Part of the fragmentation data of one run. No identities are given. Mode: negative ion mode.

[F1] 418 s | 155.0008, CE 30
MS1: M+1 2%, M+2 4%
59.013	100
136.936	6

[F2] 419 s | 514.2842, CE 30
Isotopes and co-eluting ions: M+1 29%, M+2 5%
514.284	100

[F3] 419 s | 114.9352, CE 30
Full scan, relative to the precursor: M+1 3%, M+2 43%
59.013	1
97.930	1
114.935	100

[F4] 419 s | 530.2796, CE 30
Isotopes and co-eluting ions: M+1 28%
68.922	4
212.909	3
329.817	3
342.418	3
362.880	3
465.280	3
469.443	3
530.280	100

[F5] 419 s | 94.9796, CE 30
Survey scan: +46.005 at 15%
76.969	100
79.956	4
94.980	51

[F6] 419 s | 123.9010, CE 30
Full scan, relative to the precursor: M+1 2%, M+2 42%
79.956	1
123.901	100

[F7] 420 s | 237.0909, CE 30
59.013	6
61.987	100
63.991	21
114.935	5
146.907	22
148.906	20
195.007	5

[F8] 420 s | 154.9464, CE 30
59.013	100
136.936	5
154.947	60

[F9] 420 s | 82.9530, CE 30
55.018	1
66.958	4
82.953	100

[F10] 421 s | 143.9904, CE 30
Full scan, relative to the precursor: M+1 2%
61.987	91
74.024	100
100.076	10
119.011	7
130.890	6

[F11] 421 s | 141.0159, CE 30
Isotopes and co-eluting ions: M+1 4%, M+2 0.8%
59.013	100
62.021	5
87.008	4
87.015	5
137.096	5
141.020	22

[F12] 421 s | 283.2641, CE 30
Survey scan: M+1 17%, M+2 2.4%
283.110	2
283.264	100

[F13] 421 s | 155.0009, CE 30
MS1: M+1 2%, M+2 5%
59.013	100
136.936	6

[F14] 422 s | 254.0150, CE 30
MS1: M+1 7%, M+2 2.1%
61.987	100

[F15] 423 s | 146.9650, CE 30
57.975	17
61.987	100

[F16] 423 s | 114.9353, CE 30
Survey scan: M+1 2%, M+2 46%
59.013	1
114.935	100

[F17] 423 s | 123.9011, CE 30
79.956	1
123.901	100

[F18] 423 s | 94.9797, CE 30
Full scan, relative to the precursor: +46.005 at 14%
76.969	100
79.956	4
94.980	50

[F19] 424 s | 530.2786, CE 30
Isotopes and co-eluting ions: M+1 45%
53.013	3
62.931	3
76.977	3
118.861	3
136.035	3
155.157	3
209.989	3
222.150	3
248.308	3
312.350	3
404.038	3
530.279	100

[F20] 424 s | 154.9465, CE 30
59.013	100
136.936	5
154.946	59

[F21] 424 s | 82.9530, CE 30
55.018	1
66.958	4
82.953	100

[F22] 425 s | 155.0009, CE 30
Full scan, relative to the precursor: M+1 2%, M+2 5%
59.013	100
136.936	6

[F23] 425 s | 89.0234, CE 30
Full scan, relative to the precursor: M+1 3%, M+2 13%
54.017	1
62.003	1
69.897	1
70.015	1
71.013	2
87.008	2
89.023	100

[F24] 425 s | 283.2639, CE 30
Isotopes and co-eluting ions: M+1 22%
283.110	2
283.264	100

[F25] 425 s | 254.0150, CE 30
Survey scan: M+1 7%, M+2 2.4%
61.987	100

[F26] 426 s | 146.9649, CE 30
57.975	8
61.987	100
146.965	4

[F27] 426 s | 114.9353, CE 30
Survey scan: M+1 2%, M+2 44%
114.856	1
114.935	100
115.029	1

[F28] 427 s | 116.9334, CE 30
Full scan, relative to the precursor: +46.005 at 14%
71.049	1
99.925	6
116.933	100

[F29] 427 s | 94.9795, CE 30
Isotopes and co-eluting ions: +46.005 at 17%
76.969	100
94.980	53

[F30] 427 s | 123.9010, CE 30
79.956	1
123.901	100

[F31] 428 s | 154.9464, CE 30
59.013	100
136.936	4
154.947	51

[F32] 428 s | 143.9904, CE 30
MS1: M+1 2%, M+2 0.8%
55.905	6
61.987	100
74.024	73
96.019	6
100.076	9

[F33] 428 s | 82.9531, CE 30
55.018	1
66.958	4
82.953	100

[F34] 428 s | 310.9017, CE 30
232.924	4
274.881	100
292.891	57

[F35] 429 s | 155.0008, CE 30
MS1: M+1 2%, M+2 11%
59.013	100
136.936	4

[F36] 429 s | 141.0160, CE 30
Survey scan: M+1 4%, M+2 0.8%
59.013	100
92.109	3
107.992	3
109.100	3
125.143	3
126.022	3
141.020	12

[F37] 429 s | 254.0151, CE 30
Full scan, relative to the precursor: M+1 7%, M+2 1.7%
61.987	100

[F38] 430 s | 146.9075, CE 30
57.975	9
61.987	100
146.908	15

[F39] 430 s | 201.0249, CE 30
59.013	100
157.035	11
159.014	3
201.025	30

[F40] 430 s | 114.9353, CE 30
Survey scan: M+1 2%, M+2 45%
114.856	1
114.935	100
115.017	1

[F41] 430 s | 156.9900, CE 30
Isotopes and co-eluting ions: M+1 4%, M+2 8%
59.013	100

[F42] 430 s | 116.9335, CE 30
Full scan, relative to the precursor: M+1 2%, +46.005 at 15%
90.017	1
99.925	4
116.934	100

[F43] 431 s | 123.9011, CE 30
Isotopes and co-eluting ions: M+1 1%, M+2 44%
123.901	100
124.039	1

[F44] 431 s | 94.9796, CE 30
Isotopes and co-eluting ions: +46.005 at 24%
76.969	100
94.980	51

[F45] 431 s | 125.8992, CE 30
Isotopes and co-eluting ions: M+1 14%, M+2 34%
125.808	1
125.872	1
125.899	100
125.994	1

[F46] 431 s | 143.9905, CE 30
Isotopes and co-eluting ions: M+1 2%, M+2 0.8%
58.020	5
61.987	100
74.024	47
95.998	4
100.076	6
133.167	5

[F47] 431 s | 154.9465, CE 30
59.013	100
154.947	33

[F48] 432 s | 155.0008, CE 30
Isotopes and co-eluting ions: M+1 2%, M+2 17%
59.013	100

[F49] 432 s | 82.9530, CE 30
66.958	4
82.953	100

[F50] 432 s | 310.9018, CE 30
232.925	4
274.881	100
292.891	57

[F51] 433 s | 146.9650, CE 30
57.975	10
61.987	100

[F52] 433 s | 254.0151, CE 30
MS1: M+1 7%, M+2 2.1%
61.987	100

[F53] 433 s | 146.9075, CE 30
57.975	12
61.987	100
146.907	21

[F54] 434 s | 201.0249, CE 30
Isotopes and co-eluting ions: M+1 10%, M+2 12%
59.013	100
157.035	13
201.025	31

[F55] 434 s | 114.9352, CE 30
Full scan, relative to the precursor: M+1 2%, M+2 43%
114.856	1
114.935	100
115.013	1
115.029	1

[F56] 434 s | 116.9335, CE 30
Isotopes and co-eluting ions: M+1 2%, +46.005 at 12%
71.049	1
99.925	2
116.934	100

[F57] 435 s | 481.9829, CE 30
59.013	33
61.987	9
141.016	43
191.983	8
219.977	6
235.973	100
314.873	3
361.866	3

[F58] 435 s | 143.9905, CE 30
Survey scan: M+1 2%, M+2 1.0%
56.900	6
61.987	100
66.044	5
74.024	36
106.096	6
121.098	6

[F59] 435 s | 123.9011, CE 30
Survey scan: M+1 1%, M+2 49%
123.812	1
123.901	100
123.993	1

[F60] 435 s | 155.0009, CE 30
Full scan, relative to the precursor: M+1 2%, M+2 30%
59.013	100

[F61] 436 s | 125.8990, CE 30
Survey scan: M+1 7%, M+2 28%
125.807	1
125.899	100
125.925	1
125.994	1

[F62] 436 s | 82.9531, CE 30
66.958	4
82.953	100

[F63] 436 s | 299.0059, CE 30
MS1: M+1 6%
59.013	22
174.992	14
217.003	100

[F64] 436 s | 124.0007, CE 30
123.875	1
123.901	100
123.988	1
123.993	1

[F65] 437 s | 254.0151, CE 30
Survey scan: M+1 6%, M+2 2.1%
61.987	100

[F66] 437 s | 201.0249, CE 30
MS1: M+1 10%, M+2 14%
59.013	100
157.035	12
201.025	29

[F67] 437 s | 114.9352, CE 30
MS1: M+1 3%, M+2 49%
114.856	1
114.935	100
115.013	1
115.029	1

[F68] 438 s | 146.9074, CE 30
57.975	12
61.987	100
146.907	20

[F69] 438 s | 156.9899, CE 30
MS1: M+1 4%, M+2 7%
59.013	100
112.921	3

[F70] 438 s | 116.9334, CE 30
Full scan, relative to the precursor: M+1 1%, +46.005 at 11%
99.925	1
116.933	100

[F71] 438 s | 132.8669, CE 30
59.013	1
132.867	100

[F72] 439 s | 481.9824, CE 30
59.013	27
61.987	3
141.016	39
191.984	7
219.977	4
235.973	100

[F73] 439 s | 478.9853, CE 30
59.013	45
61.987	7
80.006	6
95.031	6
141.016	45
142.830	6
217.002	14
219.977	7
227.254	16
234.975	100
283.264	14
284.267	26
347.763	7
443.952	7

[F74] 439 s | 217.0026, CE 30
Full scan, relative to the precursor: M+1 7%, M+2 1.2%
59.013	100
173.012	4
174.992	45
217.003	40

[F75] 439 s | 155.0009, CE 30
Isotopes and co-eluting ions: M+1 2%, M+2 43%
59.013	100

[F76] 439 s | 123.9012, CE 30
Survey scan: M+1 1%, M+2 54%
123.812	1
123.901	100
123.987	1
123.993	1

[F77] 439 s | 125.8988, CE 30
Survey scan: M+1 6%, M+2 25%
125.899	100
125.994	2

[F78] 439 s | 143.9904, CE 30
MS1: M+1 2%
61.026	5
61.987	100
62.911	4
74.024	67
100.076	6
125.991	7

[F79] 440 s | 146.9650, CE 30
57.975	9
61.987	100

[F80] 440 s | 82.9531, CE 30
66.958	4
82.953	100

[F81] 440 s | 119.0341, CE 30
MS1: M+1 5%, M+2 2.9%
61.987	56
79.956	100
84.012	31
85.877	27
92.103	28
94.029	59
107.902	29

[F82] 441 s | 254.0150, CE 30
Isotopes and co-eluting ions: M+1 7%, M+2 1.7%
61.987	100

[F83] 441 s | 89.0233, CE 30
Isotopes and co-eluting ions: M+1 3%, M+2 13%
60.076	1
62.002	1
71.013	3
87.008	2
89.023	100

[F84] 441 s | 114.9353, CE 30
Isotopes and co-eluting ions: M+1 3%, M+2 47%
114.855	1
114.912	1
114.935	100
115.029	1

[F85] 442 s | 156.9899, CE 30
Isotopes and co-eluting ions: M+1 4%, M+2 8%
59.013	100
112.921	4

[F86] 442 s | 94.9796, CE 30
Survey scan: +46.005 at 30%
76.969	78
79.956	19
94.980	100

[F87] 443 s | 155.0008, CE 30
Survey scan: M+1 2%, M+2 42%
59.013	100

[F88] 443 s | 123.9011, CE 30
79.956	1
94.980	1
123.901	100

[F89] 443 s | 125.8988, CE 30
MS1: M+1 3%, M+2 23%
125.899	100
125.989	1
125.994	3

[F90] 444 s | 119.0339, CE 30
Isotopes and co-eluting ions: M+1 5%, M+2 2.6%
50.432	18
50.446	18
51.340	17
53.844	20
55.721	19
58.681	19
61.987	35
62.612	20
66.730	20
68.397	20
79.956	100
91.783	22

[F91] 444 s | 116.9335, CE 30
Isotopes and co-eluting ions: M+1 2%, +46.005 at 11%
71.049	1
90.017	1
99.925	1
116.933	100

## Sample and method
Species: Mus musculus
Mass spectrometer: Thermo Q Exactive HF-X Orbitrap
Preparation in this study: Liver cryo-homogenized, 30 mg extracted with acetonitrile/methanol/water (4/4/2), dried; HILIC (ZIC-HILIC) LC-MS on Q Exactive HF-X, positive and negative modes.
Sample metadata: method: HILIC negative mode; treatment: fed (control); extract: acetonitrile/methanol/water 4/4/2; genotype: wild type; material: Liver
Data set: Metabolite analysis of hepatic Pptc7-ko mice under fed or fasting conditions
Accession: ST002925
